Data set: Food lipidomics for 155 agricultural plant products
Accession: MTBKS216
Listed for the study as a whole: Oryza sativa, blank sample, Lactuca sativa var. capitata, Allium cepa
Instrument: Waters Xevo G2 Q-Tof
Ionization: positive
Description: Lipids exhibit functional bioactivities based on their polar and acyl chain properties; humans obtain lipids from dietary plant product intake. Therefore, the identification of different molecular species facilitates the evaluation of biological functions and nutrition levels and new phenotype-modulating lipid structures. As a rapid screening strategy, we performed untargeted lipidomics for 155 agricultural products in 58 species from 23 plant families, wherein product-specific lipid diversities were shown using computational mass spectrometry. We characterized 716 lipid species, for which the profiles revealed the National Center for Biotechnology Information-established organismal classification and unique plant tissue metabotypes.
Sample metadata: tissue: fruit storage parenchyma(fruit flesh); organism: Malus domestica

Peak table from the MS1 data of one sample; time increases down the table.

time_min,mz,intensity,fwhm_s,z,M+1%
11.69,170.156,3.1e2,1,-,-
11.69,155.118,2.6e2,3,-,-
11.69,234.054,2.3e2,2,-,-
11.70,156.110,2.6e2,3,-,-
11.71,137.107,4.0e2,1,-,-
11.71,142.123,3.1e2,5,-,-
11.71,301.210,3.7e2,2,-,-
11.72,183.148,4.8e2,1,-,-
11.72,128.107,4.1e2,10,-,-
11.72,125.104,3.1e2,2,-,-
11.72,114.091,3.1e2,3,-,-
11.73,436.340,3.5e2,1,-,-
11.73,219.172,3.2e2,1,-,-
11.73,170.152,3.2e2,2,-,-
11.73,158.153,3.1e2,2,-,-
11.73,301.217,3.7e2,5,-,-
11.74,427.374,4.1e2,2,-,-
11.74,188.965,4.5e2,2,-,-
11.74,1389.303,2.1e2,2,-,-
11.74,392.287,4.1e2,6,-,-
11.75,167.035,3.5e2,3,-,-
11.75,197.165,2.3e2,1,-,-
11.75,139.129,2.6e2,3,-,-
11.75,428.379,2.6e2,3,-,-
11.75,102.091,2.6e2,2,-,-
11.75,156.139,2.5e2,4,-,-
11.76,128.111,4.2e2,3,-,-
11.78,125.111,3.7e2,4,-,-
11.79,171.143,3.5e2,2,-,-
11.79,450.355,2.6e2,5,-,-
11.79,207.152,2.1e2,1,-,-
11.79,167.033,4.3e2,4,-,-
11.79,239.148,2.7e2,2,-,-
11.80,188.958,7.1e2,1,-,-
11.80,391.296,6.3e2,2,-,-
11.80,251.182,2.3e2,1,-,-
11.80,155.122,6.6e2,3,-,-
11.81,183.148,7.0e2,1,-,-
11.81,139.124,5.4e2,5,-,-
11.82,285.227,3.9e2,1,-,-
11.82,301.219,3.7e2,2,-,-
11.82,153.135,2.2e2,2,-,-
11.82,156.143,2.4e2,2,-,-
11.82,118.086,2.2e2,3,-,-
11.82,129.100,2.2e2,3,-,-
11.83,184.156,6.0e2,2,-,-
11.83,125.104,4.3e2,2,-,-
11.83,427.380,3.2e2,3,-,-
11.83,206.153,2.5e2,3,-,-
11.83,219.176,4.2e2,2,-,-
11.84,279.158,3.8e2,2,-,-
11.84,251.185,2.6e2,2,-,-
11.84,155.116,2.6e2,2,-,-
11.84,758.575,2.1e2,2,-,-
11.84,156.136,2.0e2,5,-,-
11.84,111.094,2.4e2,2,-,-
11.85,151.127,3.3e2,2,-,-
11.85,171.151,5.5e2,3,-,-
11.86,167.036,4.5e2,3,-,-
11.86,207.159,3.3e2,4,-,-
11.87,125.109,4.9e2,3,-,-
11.87,427.371,3.4e2,2,-,-
11.88,982.938,4.4e2,4,-,-
11.88,114.091,3.4e2,3,-,-
11.88,111.094,3.2e2,2,-,-
11.88,199.181,2.5e2,1,-,-
11.90,199.171,4.1e2,3,-,-
11.90,149.933,6.3e2,2,-,-
11.90,427.378,4.9e2,5,1,35
11.91,983.902,2.9e2,2,1,91
11.91,114.093,3.3e2,4,-,-
11.91,172.171,3.2e2,1,-,-
11.91,128.109,7.5e2,1,-,-
11.91,142.125,4.0e2,2,-,-
11.91,301.220,2.4e2,2,-,-
11.92,171.146,5.8e2,3,-,-
11.92,338.344,5.2e2,2,-,-
11.92,188.956,7.3e2,1,-,-
11.93,301.213,5.7e2,1,-,-
11.93,183.151,5.4e2,1,-,-
11.93,111.090,2.6e2,3,-,-
11.93,219.174,2.1e2,3,-,-
11.94,165.139,3.1e2,2,-,-
11.94,137.107,3.0e2,2,-,-
11.94,450.365,2.6e2,2,-,-
11.94,139.123,4.3e2,8,-,-
11.94,248.167,2.3e2,3,-,-
11.94,217.109,2.2e2,3,-,-
11.95,171.150,6.5e2,2,-,-
11.95,982.948,2.4e2,4,-,-
11.96,199.170,4.6e2,1,-,-
11.96,156.137,4.1e2,4,-,-
11.96,171.134,2.7e2,1,-,-
11.97,158.156,2.9e2,2,-,-
11.97,156.142,2.6e2,4,-,-
11.98,301.221,3.2e2,4,-,-
11.98,142.122,2.6e2,1,-,-
11.98,129.106,5.7e2,3,-,-
11.99,427.369,6.3e2,2,-,-
11.99,207.163,3.8e2,3,-,-
12.00,190.953,5.5e2,3,-,-
12.00,173.083,5.8e2,2,-,-
12.00,171.154,2.6e2,2,-,-
12.01,167.035,5.2e2,9,-,-
12.01,392.286,6.4e2,4,-,-
12.01,155.121,3.4e2,2,-,-
12.01,128.111,2.2e2,2,-,-
12.02,111.092,3.8e2,6,-,-
12.02,183.148,4.6e2,4,-,-
12.02,237.117,2.6e2,2,-,-
12.03,199.186,2.5e2,3,-,-
12.04,285.218,4.8e2,2,-,-
12.04,125.106,2.7e2,2,-,-
12.04,125.935,2.6e2,2,-,-
12.04,427.379,5.9e2,3,-,-
12.04,279.160,5.2e2,2,-,-
12.04,199.165,2.6e2,1,-,-
12.05,139.127,3.0e2,2,-,-
12.05,171.151,6.7e2,5,-,-
12.06,111.088,3.2e2,2,-,-
12.06,149.027,7.3e2,3,-,-
12.07,129.107,3.2e2,3,-,-
12.07,171.137,2.5e2,2,-,-
12.08,142.121,2.6e2,3,-,-
12.09,279.167,3.1e2,2,-,-
12.09,129.103,2.8e2,2,-,-
12.10,151.126,4.3e2,3,-,-
12.10,125.108,3.7e2,2,-,-
12.11,114.092,3.2e2,3,-,-
12.11,183.101,2.4e2,2,-,-
12.11,183.150,4.5e2,9,-,-
12.11,151.115,4.3e2,1,-,-
12.11,188.204,2.3e2,2,-,-
12.12,301.216,4.3e2,6,-,-
12.12,142.124,3.7e2,1,-,-
12.12,131.105,3.5e2,4,-,-
12.12,111.090,2.8e2,2,-,-
12.12,158.154,3.4e2,2,-,-
12.12,156.107,2.5e2,3,-,-
12.13,710.466,3.4e2,3,-,-
12.13,285.225,2.2e2,2,-,-
12.14,183.147,5.3e2,2,-,-
12.15,279.157,3.3e2,4,-,-
12.15,158.158,2.3e2,2,-,-
12.16,142.122,4.9e2,2,-,-
12.17,151.122,4.8e2,3,-,-
12.17,338.339,2.4e2,2,-,-
12.17,197.168,6.3e2,2,-,-
12.18,125.103,4.3e2,4,-,-
12.18,251.191,2.5e2,2,-,-
12.19,183.154,5.2e2,2,-,-
12.19,450.362,2.7e2,2,-,-
12.19,392.286,4.4e2,6,-,-
12.19,142.125,3.0e2,3,-,-
12.20,149.029,3.9e2,2,-,-
12.20,151.128,2.9e2,2,-,-
12.20,111.094,4.0e2,6,-,-
12.20,427.365,3.4e2,2,-,-
12.20,114.094,2.2e2,2,-,-
12.21,219.176,2.5e2,7,-,-
12.21,279.161,2.4e2,2,-,-
12.22,129.103,5.1e2,9,-,-
12.22,167.033,3.3e2,11,-,-
12.22,427.378,5.4e2,3,-,-
12.22,155.116,2.2e2,2,-,-
12.23,197.164,2.7e2,2,-,-
12.23,151.123,6.0e2,4,-,-
12.24,183.148,4.3e2,2,-,-
12.24,155.106,3.2e2,2,-,-
12.24,244.200,3.9e2,2,-,-
12.24,199.167,3.3e2,2,-,-
12.25,171.137,3.3e2,1,-,-
12.25,142.124,2.6e2,1,-,-
12.25,137.110,2.5e2,2,-,-
12.26,427.385,7.4e2,2,-,-
12.26,251.160,3.0e2,3,-,-
12.26,195.129,3.0e2,2,-,-
12.26,151.118,4.7e2,3,-,-
12.26,219.175,2.8e2,1,-,-
12.26,301.211,2.1e2,2,-,-
12.27,392.282,4.0e2,2,-,-
12.27,171.150,6.1e2,14,-,-
12.27,139.123,6.0e2,1,-,-
12.28,155.121,3.3e2,3,-,-
12.28,170.156,3.0e2,3,-,-
12.28,137.106,2.9e2,3,-,-
12.28,263.165,2.5e2,1,-,-
12.28,171.132,2.3e2,1,-,-
12.28,716.530,2.3e2,2,-,-
12.28,199.176,2.1e2,3,-,-
12.29,114.093,6.1e2,2,-,-
12.29,183.145,3.6e2,2,-,-
12.29,158.152,3.1e2,3,-,-
12.30,301.211,4.7e2,2,-,-
12.30,338.343,3.0e2,2,-,-
12.30,129.108,2.3e2,3,-,-
12.30,157.136,2.1e2,1,-,-
12.30,427.379,5.5e2,3,-,-
12.31,393.292,2.9e2,2,-,-
12.31,392.290,4.7e2,2,-,-
